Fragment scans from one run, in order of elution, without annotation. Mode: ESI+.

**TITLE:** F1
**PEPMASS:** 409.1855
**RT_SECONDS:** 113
# ProductMz Abundance
98.9750 42
118.0654 158
138.0653 45
143.0737 48
144.0845 44
145.0449 40
146.0602 188
147.0609 48
159.0991 86
163.1009 42
170.0588 62
188.0717 999
190.0749 71
205.0970 539
206.0975 40
210.0423 40
227.0789 300
229.0330 40
275.1485 53
349.0974 45
368.2012 45
391.1799 44
//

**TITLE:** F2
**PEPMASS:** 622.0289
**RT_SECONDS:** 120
# ProductMz Abundance
146.0585 36
186.9626 31
188.0720 116
205.0972 135
227.9247 21
228.9097 19
243.9422 24
245.9376 49
246.9210 31
261.0494 19
267.9415 21
269.9330 33
289.9432 48
290.9280 33
331.9583 33
393.9729 25
415.9723 25
447.1369 29
475.9944 20
540.0133 94
558.0199 43
622.0298 999
//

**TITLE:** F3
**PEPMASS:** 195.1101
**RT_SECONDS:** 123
# ProductMz Abundance
98.0644 118
109.0202 32
114.0831 89
116.9668 59
136.0719 86
139.0687 75
139.1128 68
140.0461 139
149.0707 59
153.0168 84
159.0875 64
195.1122 999
//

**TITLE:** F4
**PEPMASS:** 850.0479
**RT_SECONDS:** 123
# ProductMz Abundance
175.9877 214
219.0158 125
245.9365 119
248.9201 119
249.0582 122
319.9258 135
337.0219 139
402.0444 125
424.8387 125
541.5705 135
553.1271 145
589.1920 119
590.6461 135
667.5430 145
675.9740 142
721.2690 181
735.0675 119
804.7598 122
807.9925 999
808.6239 165
809.0253 287
850.0423 280
//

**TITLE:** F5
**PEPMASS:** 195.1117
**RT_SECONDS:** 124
# ProductMz Abundance
98.0605 43
108.0890 49
113.0603 43
116.9836 33
125.0197 33
133.0652 56
135.0442 228
136.0484 60
138.0632 38
141.0535 34
142.0851 73
153.0565 35
170.9696 26
177.1864 42
179.1096 35
182.0656 39
195.1124 999
//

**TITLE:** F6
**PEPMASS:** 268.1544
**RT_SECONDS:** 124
# ProductMz Abundance
91.0529 81
94.9592 79
97.9720 138
108.0487 109
108.9537 95
110.0746 89
111.9835 202
113.9646 121
118.9461 125
131.9751 210
145.0641 71
148.9933 69
165.0530 83
172.0176 77
191.0632 121
191.1838 85
208.0617 89
211.0527 87
230.0357 75
244.0240 269
246.0688 77
268.1566 999
//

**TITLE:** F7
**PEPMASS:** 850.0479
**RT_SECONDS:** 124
# ProductMz Abundance
174.0806 115
175.0340 115
236.0278 92
260.0129 129
297.0263 106
348.0572 100
359.0164 89
360.0637 109
365.0079 120
371.1461 123
388.9478 100
501.0815 109
523.9467 215
543.9238 92
586.8868 129
587.7230 112
676.9930 97
711.7139 92
808.0005 999
809.0146 283
810.0005 155
818.9294 94
//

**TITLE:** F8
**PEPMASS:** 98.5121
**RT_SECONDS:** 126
# ProductMz Abundance
77.9980 694
80.9922 231
87.0051 999
89.0022 351
96.0093 851
//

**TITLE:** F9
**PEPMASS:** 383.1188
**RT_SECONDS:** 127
# ProductMz Abundance
124.0514 122
157.0930 93
161.0440 101
163.1474 95
178.0844 119
181.0747 217
192.0257 101
203.0545 999
205.0898 151
206.0928 106
227.0930 140
228.0143 111
233.0358 90
241.0117 90
257.0651 119
269.0057 103
273.1143 90
295.1908 82
299.1044 132
317.2338 111
323.1980 106
352.8537 106
//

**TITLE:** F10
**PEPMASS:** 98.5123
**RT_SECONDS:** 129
# ProductMz Abundance
77.9974 147
85.0217 105
87.0043 999
90.9444 112
94.0280 243
96.9966 109
//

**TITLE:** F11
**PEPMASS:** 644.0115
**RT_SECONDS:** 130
# ProductMz Abundance
186.0632 127
205.0482 138
249.0598 141
273.0557 134
289.0786 130
382.1021 105
393.1144 109
421.0169 156
427.3289 159
428.0883 123
434.0801 134
446.2253 159
458.8867 105
465.0735 127
472.7895 105
479.0809 101
491.0162 166
492.9366 148
503.0156 145
568.9321 130
593.6027 116
644.0135 999
//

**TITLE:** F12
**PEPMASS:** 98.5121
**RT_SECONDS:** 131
# ProductMz Abundance
77.9978 111
85.0245 128
87.0054 999
96.0077 735
//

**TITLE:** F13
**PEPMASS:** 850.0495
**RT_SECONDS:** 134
# ProductMz Abundance
154.9977 119
189.0343 69
215.9402 112
267.1104 73
277.9510 76
320.8344 82
328.9685 76
340.9317 86
365.9963 76
392.8881 123
402.9447 80
508.0691 95
528.1414 108
543.9457 73
545.1796 101
605.8998 82
676.0052 71
693.3931 86
757.9996 84
807.9973 999
809.0175 97
850.0540 104
//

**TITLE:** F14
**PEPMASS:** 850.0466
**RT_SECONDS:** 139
# ProductMz Abundance
184.1509 105
202.0497 128
246.9247 110
247.9329 94
254.0330 107
254.3112 94
299.9282 94
359.9458 120
371.0144 120
394.0430 115
419.1007 115
471.9697 102
473.1398 94
542.9293 99
576.8956 102
585.0952 107
653.0745 97
668.0871 97
751.9773 115
808.0038 999
809.0079 214
850.0496 324
//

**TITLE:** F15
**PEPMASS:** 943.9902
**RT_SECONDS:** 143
# ProductMz Abundance
232.0428 145
234.1108 158
292.9362 197
404.9819 131
409.2717 228
422.8612 280
442.5162 158
455.8174 145
483.1884 136
532.9458 206
635.8752 145
645.0178 171
645.6968 131
729.9213 228
732.4822 210
734.6369 180
764.9755 136
781.2189 219
812.9416 140
860.0835 145
895.4043 202
943.9924 999
//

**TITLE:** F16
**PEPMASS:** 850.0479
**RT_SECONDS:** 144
# ProductMz Abundance
174.8846 180
175.9886 223
185.2310 149
215.9681 153
220.1681 141
223.9299 149
254.9675 157
304.9510 137
313.9645 165
410.8689 157
461.0094 161
468.9839 196
503.8897 180
543.9560 231
563.9724 153
604.9861 153
632.0255 180
695.9972 200
710.8945 161
740.8340 157
808.0021 999
809.9984 153
//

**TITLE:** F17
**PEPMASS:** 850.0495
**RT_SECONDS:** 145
# ProductMz Abundance
135.0007 145
185.0839 124
211.9370 127
217.0381 169
227.1341 138
236.9592 124
248.9174 258
283.0367 124
461.9081 145
462.9228 141
536.9721 124
542.3903 141
552.9595 124
563.9606 236
644.0059 138
664.9840 148
670.1693 124
674.9019 145
676.0037 124
736.9850 134
808.0039 999
809.0154 282
//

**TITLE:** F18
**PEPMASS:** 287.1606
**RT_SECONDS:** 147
# ProductMz Abundance
86.0977 86
103.0527 168
112.0887 82
117.0714 82
120.0815 999
121.0867 93
136.0797 77
157.1047 126
162.1142 120
166.0836 197
167.1211 106
176.1121 82
185.0431 84
189.1331 91
195.1110 288
205.1441 93
212.1329 89
226.1719 91
233.0113 82
236.8841 84
254.1620 549
255.1702 157
//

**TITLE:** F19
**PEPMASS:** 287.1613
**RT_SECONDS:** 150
# ProductMz Abundance
112.0873 55
120.0802 999
121.0846 175
140.0833 95
149.0600 122
151.1238 171
155.0785 41
157.1067 99
162.1150 188
166.0870 373
167.0897 122
167.1160 56
176.1118 79
192.1098 54
194.1322 105
195.1132 318
223.1079 62
237.1353 131
252.1329 82
254.1600 702
255.1583 68
280.9991 78
//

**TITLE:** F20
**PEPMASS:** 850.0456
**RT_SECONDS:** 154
# ProductMz Abundance
162.9662 92
223.9401 85
232.9865 316
238.1251 82
247.8855 85
248.9136 142
266.9231 87
408.9826 82
471.9594 80
480.0176 129
486.7944 89
520.0278 102
520.9996 82
563.9611 85
600.9656 77
674.0811 92
682.9284 124
716.9197 102
807.8999 102
807.9997 999
809.0074 281
835.1384 97
//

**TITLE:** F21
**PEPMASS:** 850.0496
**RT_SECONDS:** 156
# ProductMz Abundance
193.0963 84
193.9014 81
211.0956 86
214.9893 88
227.9303 79
235.9759 100
262.0818 79
266.9266 86
328.9656 86
334.7887 84
397.3572 108
451.0991 93
461.8319 88
663.8746 86
675.3383 122
675.9790 232
720.1276 91
807.9982 999
809.0113 275
810.0251 167
812.5765 112
847.6472 98
//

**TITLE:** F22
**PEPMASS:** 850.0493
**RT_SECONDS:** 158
# ProductMz Abundance
208.9244 88
241.1010 98
298.1399 112
318.2787 114
320.8942 114
329.9614 98
384.3955 101
414.9645 88
431.9377 88
451.9606 117
454.9881 93
490.9523 98
519.8375 101
552.7567 138
583.9739 90
606.4540 96
609.3052 120
675.9946 144
690.1089 104
807.6351 90
807.9993 999
809.0060 306
//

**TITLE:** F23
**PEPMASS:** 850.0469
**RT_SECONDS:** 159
# ProductMz Abundance
126.0574 92
145.0597 89
159.0898 89
200.1456 102
221.9433 116
227.0128 116
310.9544 94
314.1965 110
322.0771 94
397.0603 92
454.8627 97
472.1048 145
543.9518 132
548.8913 94
563.9706 170
629.0425 121
636.0344 92
690.3642 113
714.2867 318
807.9997 999
809.0070 110
850.0504 162
//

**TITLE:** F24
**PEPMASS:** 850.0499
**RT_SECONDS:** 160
# ProductMz Abundance
153.0324 76
153.0575 93
228.9115 148
241.1530 76
245.9330 135
271.1149 69
299.0261 86
299.9390 67
301.0763 142
303.1151 72
461.0631 67
482.9760 69
523.4249 69
570.5194 95
664.9713 88
707.3205 81
806.2044 83
808.0025 999
808.9999 174
818.5653 90
840.0651 84
850.0417 139
//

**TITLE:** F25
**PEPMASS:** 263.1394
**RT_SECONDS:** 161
# ProductMz Abundance
85.0730 93
95.0857 87
97.0303 73
121.0809 69
136.0750 83
137.0392 93
144.0775 83
145.0542 75
153.0337 77
167.0830 91
168.0826 77
169.0854 71
174.9922 100
179.1797 73
200.1463 85
207.1726 71
211.0077 77
217.1362 125
220.0252 79
233.0721 81
260.1135 83
263.1407 999
//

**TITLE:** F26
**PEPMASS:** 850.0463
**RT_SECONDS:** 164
# ProductMz Abundance
183.9601 83
189.0897 62
208.0231 64
301.0808 66
343.9510 76
428.8946 68
447.0565 70
464.9655 66
468.1886 87
543.8474 64
645.3972 76
646.8976 72
649.1108 64
663.0988 72
673.8065 74
697.3762 64
756.8876 108
807.8923 66
807.9991 999
808.9649 72
848.1865 97
850.0566 163
//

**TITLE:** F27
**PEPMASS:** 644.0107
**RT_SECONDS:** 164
# ProductMz Abundance
82.9461 158
175.0333 118
213.1025 118
237.0986 114
262.7847 118
295.1975 108
327.0692 111
340.8746 165
359.2106 124
365.1355 128
371.1017 138
371.2563 104
411.9868 114
412.1239 118
432.2178 138
487.0174 118
497.5021 165
576.4785 141
587.8043 118
603.0076 108
621.0195 118
644.0132 999
//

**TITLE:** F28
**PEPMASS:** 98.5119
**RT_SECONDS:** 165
# ProductMz Abundance
82.9958 194
87.0034 999
88.1184 48
96.0089 246
97.0114 107
//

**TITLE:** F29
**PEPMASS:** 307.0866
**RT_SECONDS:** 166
# ProductMz Abundance
85.1029 47
98.9902 44
110.0091 37
123.0809 40
124.0903 129
157.0157 49
172.9032 43
184.0776 44
186.0279 46
200.9296 71
204.0418 148
218.0307 49
223.0450 40
236.8805 43
241.1101 40
241.1280 41
281.1184 47
290.8893 49
294.6985 59
295.9081 50
305.2391 146
307.0882 999
//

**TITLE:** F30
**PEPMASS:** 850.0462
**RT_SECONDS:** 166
# ProductMz Abundance
80.9468 108
228.9176 124
232.9291 133
254.9530 114
288.9352 108
337.0446 111
403.9403 111
429.4654 168
442.2406 105
451.9455 200
471.9620 143
522.9954 105
543.8982 114
543.9594 108
675.9727 184
746.9836 140
767.4890 130
807.2510 143
808.0021 999
808.9962 279
846.4205 108
850.0491 146
//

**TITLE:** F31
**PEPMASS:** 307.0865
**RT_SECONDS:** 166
# ProductMz Abundance
120.0454 146
122.0620 93
123.0783 86
124.0869 498
130.8876 54
166.0524 52
184.9915 66
191.0234 63
193.9805 54
209.0822 76
218.0249 51
219.0853 52
237.0275 51
239.1518 58
241.0213 63
241.1046 112
245.0241 59
261.1492 85
277.9792 54
287.9521 51
305.1562 58
307.0890 999
//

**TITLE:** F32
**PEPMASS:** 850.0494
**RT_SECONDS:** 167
# ProductMz Abundance
174.9968 110
255.9153 138
301.0527 107
454.1826 117
460.9893 103
483.2195 110
512.8842 103
522.1937 127
522.8023 190
543.9658 103
577.8984 110
618.8191 114
657.2678 103
675.9800 327
707.0637 114
736.0421 134
801.1072 117
807.8936 117
807.9941 999
808.9990 293
830.8802 131
850.0377 114
//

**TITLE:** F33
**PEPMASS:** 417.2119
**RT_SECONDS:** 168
# ProductMz Abundance
86.0955 114
98.0608 141
123.0054 141
125.0573 107
132.1016 124
149.0175 121
168.0193 107
183.0655 114
202.9071 117
219.1360 155
251.0317 117
255.0158 110
272.9911 131
288.0107 117
307.1256 117
320.1624 248
342.0324 127
345.1096 117
363.0512 145
377.2038 124
406.1909 179
417.2151 999
//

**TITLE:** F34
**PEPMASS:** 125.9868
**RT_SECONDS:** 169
# ProductMz Abundance
81.0675 101
82.0518 180
84.9591 999
86.9564 176
87.0034 189
88.9307 176
103.0221 168
112.0246 126
115.9458 168
121.0299 55
//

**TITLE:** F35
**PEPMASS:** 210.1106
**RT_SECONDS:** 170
# ProductMz Abundance
80.9936 108
84.9605 96
86.0947 169
88.9533 154
99.0790 93
126.9942 84
132.9261 119
143.0004 90
146.9621 87
151.0732 99
154.0733 140
155.1584 87
156.9978 90
168.9465 125
179.0317 125
183.0787 111
183.1474 154
185.0237 128
190.1251 119
193.1417 108
207.0473 149
210.1122 999
//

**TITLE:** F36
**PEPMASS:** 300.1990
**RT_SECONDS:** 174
# ProductMz Abundance
79.0540 126
98.9762 171
102.0927 522
109.8642 132
121.9943 132
123.0824 129
123.1123 213
128.1142 139
156.0361 132
159.0294 132
179.0377 126
193.1398 999
202.1102 242
213.0606 129
216.0886 151
216.1279 351
251.1487 155
256.1185 145
256.1923 161
278.0746 126
285.9726 184
300.1976 967
//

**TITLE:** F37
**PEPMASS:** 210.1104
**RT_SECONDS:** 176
# ProductMz Abundance
95.9820 49
99.0044 57
99.0415 40
108.9848 54
127.0019 34
143.9586 38
155.9724 146
162.0535 55
169.0014 68
176.9815 40
183.0614 59
185.0322 55
191.0659 18
194.1140 94
194.9872 54
210.1121 999
//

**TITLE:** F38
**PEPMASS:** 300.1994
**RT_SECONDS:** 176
# ProductMz Abundance
81.0709 106
84.0800 72
89.0585 76
102.0924 678
123.1168 532
126.9238 74
137.0607 74
145.0480 275
151.0076 96
159.0659 371
165.0060 92
176.0930 92
193.1383 999
194.1412 82
202.1104 632
206.1515 88
216.1214 337
221.9905 86
235.1823 80
241.0339 72
283.1693 74
300.1989 694
//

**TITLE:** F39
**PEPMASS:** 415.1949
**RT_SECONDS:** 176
# ProductMz Abundance
84.0795 643
86.0955 336
115.0397 519
123.1166 999
132.0793 346
159.0664 442
159.0963 423
168.0923 384
202.1076 749
206.9259 355
212.0700 346
213.0828 384
216.1184 528
219.1335 960
244.0765 365
298.1977 451
307.1251 451
331.2211 768
351.9856 413
363.0967 413
391.1681 432
398.1832 413
//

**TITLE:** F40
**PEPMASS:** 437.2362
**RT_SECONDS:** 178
# ProductMz Abundance
86.0970 97
88.0412 116
110.0690 123
123.0876 107
133.0596 94
154.0551 91
164.1182 116
202.1105 126
235.1542 107
242.1221 110
252.1150 97
271.0794 113
291.1933 126
331.0567 103
351.9920 126
354.1465 113
354.9068 113
357.1491 107
360.8484 100
386.1989 97
413.2242 97
437.2340 999
//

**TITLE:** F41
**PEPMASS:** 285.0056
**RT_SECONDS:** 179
# ProductMz Abundance
80.9462 177
117.0568 379
125.0792 130
130.0928 158
131.0521 133
138.0463 130
143.0370 127
143.0730 245
158.0799 202
169.0541 171
182.0164 217
183.0220 127
211.9927 164
222.9852 189
223.9717 329
225.9668 323
233.9243 127
256.8288 136
265.9821 552
267.9822 999
268.9854 360
283.1115 161
//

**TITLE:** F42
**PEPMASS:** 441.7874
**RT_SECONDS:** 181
# ProductMz Abundance
84.0850 223
143.0941 283
145.0482 302
177.0917 167
186.0419 228
190.0424 177
192.0029 158
202.1096 214
203.0251 167
205.9633 214
211.0659 172
216.1197 321
227.1220 186
229.2094 158
257.0146 205
259.1580 186
266.0037 195
318.0051 186
335.2247 195
391.7487 167
405.1102 163
441.7875 999
//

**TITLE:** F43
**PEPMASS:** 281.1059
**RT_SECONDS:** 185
# ProductMz Abundance
86.0945 146
103.0567 44
117.0592 85
143.0741 141
145.0478 55
152.0241 162
159.0510 45
176.0286 65
179.0296 45
180.0214 987
182.0179 207
183.0211 45
202.1016 71
208.8151 49
215.0159 51
222.0328 999
223.0378 162
224.0290 176
231.1688 46
244.0565 52
258.1687 46
281.1079 765
//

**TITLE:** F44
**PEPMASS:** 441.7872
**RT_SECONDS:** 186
# ProductMz Abundance
80.9462 257
142.9479 130
143.1247 139
202.1110 130
216.1256 126
220.0192 151
220.9244 126
221.1241 155
268.1925 130
299.1402 416
303.1221 171
312.8696 130
339.0092 151
355.9986 151
357.0464 130
357.9156 188
363.1730 151
364.0918 163
364.1823 196
407.1451 143
434.8835 155
441.7918 999
//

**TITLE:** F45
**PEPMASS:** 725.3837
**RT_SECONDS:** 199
# ProductMz Abundance
159.0889 194
193.1072 99
201.1193 62
220.0839 87
239.1112 88
246.1117 61
262.1237 70
270.1121 67
277.1418 61
316.1268 65
324.1364 59
466.2806 85
477.0869 66
501.2484 85
509.5605 61
526.1822 72
544.7698 69
559.3108 65
596.5556 81
645.3656 81
645.8663 61
725.3840 999
//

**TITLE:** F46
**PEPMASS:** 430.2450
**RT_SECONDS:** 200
# ProductMz Abundance
115.0389 136
123.1192 251
159.0615 214
173.0485 84
174.0801 92
177.0212 101
187.0255 84
194.9225 105
216.1224 559
217.1277 75
220.8960 90
242.1322 75
273.0462 109
295.1911 96
310.0350 86
313.9557 84
349.0972 82
355.1823 75
359.9466 86
372.9359 107
396.9939 115
430.2480 999
//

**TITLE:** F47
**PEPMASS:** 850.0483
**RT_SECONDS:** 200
# ProductMz Abundance
80.9470 84
110.0588 89
245.9320 86
303.0436 133
309.1540 86
537.2216 100
550.7680 93
560.1006 86
636.0692 124
655.8113 105
655.9697 103
658.8798 100
660.9963 154
671.0657 105
717.7434 86
726.3873 133
735.3448 107
784.3984 100
808.0021 999
808.9985 376
825.4296 119
850.0544 175
//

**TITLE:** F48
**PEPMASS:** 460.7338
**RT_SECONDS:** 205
# ProductMz Abundance
86.0980 296
103.0957 180
151.0763 260
193.0518 133
199.0275 155
214.9948 133
263.1396 999
266.3310 162
267.0599 170
268.1325 137
269.0393 130
270.0941 144
280.6939 141
287.1274 267
314.8698 166
323.0008 141
364.1938 206
369.1854 177
377.1750 144
380.7300 141
397.2364 130
405.1680 130
//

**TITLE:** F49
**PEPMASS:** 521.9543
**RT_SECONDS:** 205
# ProductMz Abundance
86.0975 999
102.0928 65
123.0736 67
130.0677 78
132.1026 279
159.0937 78
179.0695 87
180.0936 67
197.0676 61
214.1034 61
240.9979 70
256.1393 75
275.0576 90
305.9116 69
313.2031 67
365.7257 128
369.2267 113
391.7315 72
434.2433 64
473.2462 61
503.7450 70
508.3115 87
//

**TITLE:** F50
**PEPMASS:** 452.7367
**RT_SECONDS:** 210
# ProductMz Abundance
86.0979 344
91.0527 146
115.0347 111
120.0839 106
157.0917 116
160.0961 165
192.0141 130
263.1423 999
264.1477 276
269.1840 114
289.1711 106
350.1643 246
370.2073 190
371.6976 195
386.1300 125
395.0117 133
403.6681 116
408.2331 184
429.2173 127
443.7436 122
450.1685 162
452.7426 593
//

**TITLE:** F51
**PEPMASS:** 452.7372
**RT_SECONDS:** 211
# ProductMz Abundance
111.0804 72
112.0850 92
120.0821 146
155.0781 71
165.0934 126
209.1391 173
254.1595 99
263.1375 999
264.1422 579
299.1628 81
312.1825 77
321.6715 124
339.1449 77
350.1731 198
361.6898 88
370.2022 287
370.6968 277
371.1975 107
408.2367 97
429.7610 85
443.7270 101
452.7330 213
//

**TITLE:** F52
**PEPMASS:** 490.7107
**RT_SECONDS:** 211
# ProductMz Abundance
84.0814 93
110.0710 303
130.0675 174
159.0931 156
167.0131 127
234.8097 111
235.0707 116
289.1315 89
297.1371 91
318.1630 89
342.1186 89
383.0667 102
411.0975 109
417.9946 98
427.0001 89
434.1685 236
455.1523 107
460.7013 91
468.2279 89
482.1897 93
482.2193 93
490.7135 999
//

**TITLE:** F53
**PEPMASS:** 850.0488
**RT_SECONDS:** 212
# ProductMz Abundance
80.9483 105
98.0601 102
170.1362 138
220.0938 102
246.9169 220
267.1878 102
274.0937 102
320.9113 178
384.2306 117
447.1810 105
451.3840 123
513.2361 102
576.1433 138
586.6667 138
588.2098 120
597.6137 108
621.8569 114
675.9787 268
807.9066 141
807.9988 999
809.0128 274
850.0510 364
//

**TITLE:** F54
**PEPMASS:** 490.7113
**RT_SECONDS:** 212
# ProductMz Abundance
86.0998 44
110.0701 68
130.0651 134
138.0677 109
165.0793 80
196.0928 49
220.0282 70
276.1061 44
337.1206 55
347.2239 44
357.1369 51
378.1223 92
403.4773 63
416.1644 46
422.6993 45
434.1758 128
434.6740 105
435.1815 48
436.1553 50
438.1654 88
475.7055 46
490.7141 999
//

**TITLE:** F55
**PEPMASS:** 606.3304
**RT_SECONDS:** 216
# ProductMz Abundance
86.0979 57
110.0733 47
130.0668 50
132.1051 59
159.0939 103
225.1714 45
242.1954 62
361.6872 115
379.2548 66
390.2273 50
396.7012 52
407.2521 89
484.2444 73
485.2526 70
490.2956 54
531.7774 64
532.2817 61
541.2965 44
565.3341 54
593.3318 43
597.3275 46
606.3305 999
//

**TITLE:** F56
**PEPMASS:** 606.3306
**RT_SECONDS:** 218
# ProductMz Abundance
86.0984 112
110.0728 56
132.0816 91
132.1033 59
159.0928 127
225.1730 38
242.1982 53
245.1794 56
270.1899 46
347.6961 51
379.2490 43
407.2559 86
475.2449 95
484.2350 83
484.7440 68
531.7770 173
532.2757 103
540.7812 39
541.2852 41
597.3262 42
597.8227 51
606.3289 999
//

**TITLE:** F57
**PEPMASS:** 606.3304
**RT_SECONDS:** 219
# ProductMz Abundance
84.0824 189
86.0967 261
159.0950 160
210.0977 165
225.1727 193
249.1582 177
278.1546 241
296.1572 165
341.1104 209
371.0402 233
374.9515 165
396.1884 169
396.7031 277
407.2532 201
431.1530 169
475.2375 225
484.7528 160
531.7825 225
532.3141 337
586.0345 229
603.1924 189
606.3305 999
//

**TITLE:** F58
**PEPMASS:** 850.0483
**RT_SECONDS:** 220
# ProductMz Abundance
153.9857 134
183.0572 59
233.9767 89
278.9729 70
299.9406 54
331.1678 59
385.0744 56
407.1111 54
476.1501 54
482.4525 75
543.9619 123
649.0975 61
672.4709 70
675.9646 59
690.9435 80
785.0961 59
807.9958 999
808.9821 180
820.3961 62
823.4396 59
827.8550 59
832.9360 59
//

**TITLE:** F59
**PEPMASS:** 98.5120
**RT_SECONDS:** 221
# ProductMz Abundance
80.9733 333
87.0040 588
87.1169 206
88.0411 421
96.0105 999
//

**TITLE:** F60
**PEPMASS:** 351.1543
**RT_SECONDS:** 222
# ProductMz Abundance
115.0385 661
137.1082 619
145.0458 689
145.0827 633
147.0509 549
148.1161 703
173.0732 534
177.0497 591
184.9554 577
187.0812 633
188.0646 703
205.0923 970
206.1087 605
208.1234 745
212.0908 549
217.9297 563
231.1072 970
241.0927 577
241.1508 591
253.0335 534
292.1133 999
313.1257 647
//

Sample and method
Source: Homo sapiens
Instrument: maXis 4G
Preparation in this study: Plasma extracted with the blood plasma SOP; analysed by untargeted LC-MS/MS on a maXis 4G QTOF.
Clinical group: healthy
Material: blood plasma
Dataset: Nobel twin study blood plasma
Tags: blood, serum, twins, NAFLD, Cirrhosis
